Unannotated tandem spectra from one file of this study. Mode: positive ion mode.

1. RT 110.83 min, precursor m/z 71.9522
40.019 5, 40.160 23, 41.040 43, 42.034 79, 44.050 206, 44.212 17,
55.017 31, 55.935 203, 55.956 95, 56.051 122, 57.058 125, 71.952 1000

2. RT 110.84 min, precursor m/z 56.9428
41.027 102, 41.039 103, 56.941 1000

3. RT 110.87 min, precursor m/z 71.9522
42.034 144, 44.049 115, 55.934 199, 70.067 95, 71.952 1000

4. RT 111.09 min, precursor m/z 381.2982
57.934 32, 71.085 52, 74.095 32, 83.085 119, 102.956 14, 120.954 24,
123.042 100, 139.107 5, 156.890 43, 172.990 83, 173.034 5, 197.131 20,
198.941 9, 199.870 14, 207.063 34, 224.070 40, 234.066 46, 240.035 36,
244.816 61, 250.938 10, 263.903 22, 264.981 26, 275.801 16, 276.802 94,
287.001 12, 287.912 31, 295.197 38, 296.940 51, 309.071 25, 338.250 81,
340.204 19, 381.295 1000

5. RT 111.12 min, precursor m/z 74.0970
44.050 297, 45.058 39, 46.066 1000, 74.097 160

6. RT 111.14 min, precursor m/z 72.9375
41.040 30, 43.018 85, 44.014 32, 45.034 343, 55.934 999, 57.059 57,
72.937 1000

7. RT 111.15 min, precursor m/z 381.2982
46.066 43, 64.977 37, 73.039 124, 90.977 90, 91.052 14, 96.936 77,
117.956 34, 124.046 18, 160.900 68, 168.981 66, 171.046 13, 173.010 81,
178.010 28, 181.029 46, 181.046 55, 183.174 53, 203.822 13, 204.867 30,
213.198 34, 218.905 17, 224.072 27, 229.030 60, 235.163 24, 236.087 28,
244.807 36, 247.858 77, 248.882 14, 259.206 58, 265.052 49, 273.797 27,
289.845 22, 292.127 27, 303.822 21, 308.249 13, 364.253 42, 381.297 1000

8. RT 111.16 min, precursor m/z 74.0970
44.050 361, 45.058 48, 46.066 1000, 74.097 191

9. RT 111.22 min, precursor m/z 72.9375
41.038 58, 43.018 32, 43.034 23, 44.012 19, 45.034 211, 55.935 875,
57.034 20, 72.937 1000

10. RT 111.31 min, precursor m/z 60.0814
43.018 113, 43.030 85, 43.055 26, 44.050 1000, 45.058 384, 60.081 100

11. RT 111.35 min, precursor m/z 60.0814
42.034 39, 43.018 192, 44.050 1000, 45.058 386, 60.081 130

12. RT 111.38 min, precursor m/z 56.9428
42.033 53, 56.942 1000

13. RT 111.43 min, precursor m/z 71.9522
40.028 9, 40.404 20, 42.034 117, 42.103 15, 42.155 14, 42.206 12,
42.316 12, 42.326 18, 43.054 43, 44.050 195, 53.965 82, 55.956 50,
57.058 75, 70.067 30, 71.952 1000

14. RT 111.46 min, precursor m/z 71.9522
40.303 14, 42.033 189, 43.029 68, 44.050 441, 44.075 12, 55.056 74,
55.935 217, 55.956 107, 56.049 36, 57.056 79, 70.064 82, 71.952 1000

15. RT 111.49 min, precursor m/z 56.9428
55.934 1000, 56.050 109, 56.943 199, 56.965 41, 57.052 5

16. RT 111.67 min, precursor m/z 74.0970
44.050 505, 45.057 67, 46.066 1000, 74.097 200

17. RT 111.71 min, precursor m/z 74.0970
44.050 323, 45.058 51, 46.066 1000, 74.097 160

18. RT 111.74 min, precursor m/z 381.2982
58.959 11, 63.024 70, 73.064 160, 121.063 31, 126.945 116, 126.976 11,
128.010 124, 145.022 28, 198.811 142, 203.936 76, 209.050 61, 215.835 34,
225.887 19, 231.066 79, 235.019 18, 248.796 42, 269.028 101, 270.913 41,
282.011 67, 282.046 7, 283.086 22, 295.193 83, 306.963 29, 320.794 46,
321.204 50, 323.232 26, 324.189 32, 333.046 24, 335.189 17, 338.174 15,
381.300 1000

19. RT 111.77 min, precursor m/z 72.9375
41.039 45, 43.018 93, 44.014 99, 44.996 27, 45.034 104, 55.934 839,
72.937 1000

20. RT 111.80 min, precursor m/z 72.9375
41.040 38, 42.033 32, 43.018 33, 45.034 144, 45.053 48, 55.935 981,
72.937 1000

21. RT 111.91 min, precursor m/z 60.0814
42.033 25, 43.018 86, 44.050 1000, 45.058 256, 60.081 79

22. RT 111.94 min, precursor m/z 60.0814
43.018 44, 44.050 1000, 45.058 324, 60.082 137

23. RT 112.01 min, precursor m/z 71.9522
40.304 20, 41.039 51, 41.689 12, 42.035 21, 43.053 30, 44.013 23,
44.050 322, 55.934 160, 55.957 79, 57.058 69, 70.065 68, 71.952 1000

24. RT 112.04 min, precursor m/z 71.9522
40.072 10, 44.048 28, 55.934 131, 55.957 25, 57.058 132, 70.065 63,
71.952 1000

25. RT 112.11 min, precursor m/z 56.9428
55.935 1000, 55.978 8, 56.050 59, 56.192 15, 56.335 12, 56.942 329,
56.964 107

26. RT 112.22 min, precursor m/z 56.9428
55.934 1000, 56.049 73, 56.072 8, 56.942 160, 56.964 47, 57.053 15

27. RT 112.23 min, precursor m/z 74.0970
44.050 348, 45.057 69, 46.066 1000, 74.097 190

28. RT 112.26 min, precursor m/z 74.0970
44.050 465, 45.058 49, 46.066 1000, 56.935 29, 74.096 191

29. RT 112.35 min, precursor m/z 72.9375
41.038 46, 43.017 54, 45.034 311, 55.935 831, 72.937 1000

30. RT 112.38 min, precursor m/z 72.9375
42.034 67, 43.018 53, 45.034 204, 55.935 716, 72.937 1000

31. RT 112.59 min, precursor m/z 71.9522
40.213 18, 42.033 88, 44.050 254, 55.935 212, 55.956 170, 56.049 84,
71.952 1000

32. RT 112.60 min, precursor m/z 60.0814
43.018 40, 44.050 1000, 45.058 216, 60.081 140

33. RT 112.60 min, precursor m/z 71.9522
40.052 9, 40.970 70, 42.033 120, 44.049 217, 44.399 30, 53.938 30,
55.934 119, 55.956 88, 57.056 60, 70.064 144, 70.089 11, 71.951 1000

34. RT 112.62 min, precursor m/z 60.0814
43.019 78, 44.050 1000, 45.058 230, 60.081 128

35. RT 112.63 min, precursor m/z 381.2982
61.040 81, 64.977 66, 73.038 130, 83.088 92, 111.113 32, 112.989 162,
117.957 107, 118.065 31, 123.076 92, 126.949 31, 127.004 26, 152.945 32,
158.991 74, 166.092 27, 170.992 153, 173.076 116, 185.891 39, 195.101 102,
197.928 27, 204.889 124, 214.915 176, 215.902 53, 234.865 132, 235.905 31,
247.095 37, 248.883 191, 258.883 35, 266.088 28, 272.808 72, 284.124 110,
294.145 21, 295.194 63, 306.736 67, 307.893 24, 333.135 122, 381.294 1000

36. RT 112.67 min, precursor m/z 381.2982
46.067 83, 61.040 97, 71.082 59, 73.041 473, 73.065 282, 74.096 23,
83.085 121, 112.988 92, 113.961 24, 156.889 102, 165.166 248, 165.215 13,
198.884 28, 218.839 33, 220.050 116, 227.137 71, 227.809 40, 228.192 16,
230.887 78, 235.027 39, 248.866 135, 258.955 19, 261.027 139, 275.884 146,
293.126 16, 302.932 194, 319.802 75, 321.166 39, 328.095 85, 333.047 81,
334.832 33, 337.159 14, 338.245 55, 349.248 84, 349.277 53, 381.294 1000

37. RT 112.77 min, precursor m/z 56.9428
55.935 1000, 56.050 105, 56.942 214, 56.965 60, 57.045 10, 57.052 15

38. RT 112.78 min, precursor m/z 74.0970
44.050 314, 45.058 33, 46.066 1000, 74.096 130

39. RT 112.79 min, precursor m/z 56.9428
55.935 1000, 56.049 96, 56.942 203, 56.965 108

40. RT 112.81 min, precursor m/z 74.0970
44.050 281, 45.058 67, 46.066 1000, 74.097 182

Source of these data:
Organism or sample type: Homo sapiens
MS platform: 6545 Q-TOF LC/MS
This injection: dose: 05 uL injection
Project: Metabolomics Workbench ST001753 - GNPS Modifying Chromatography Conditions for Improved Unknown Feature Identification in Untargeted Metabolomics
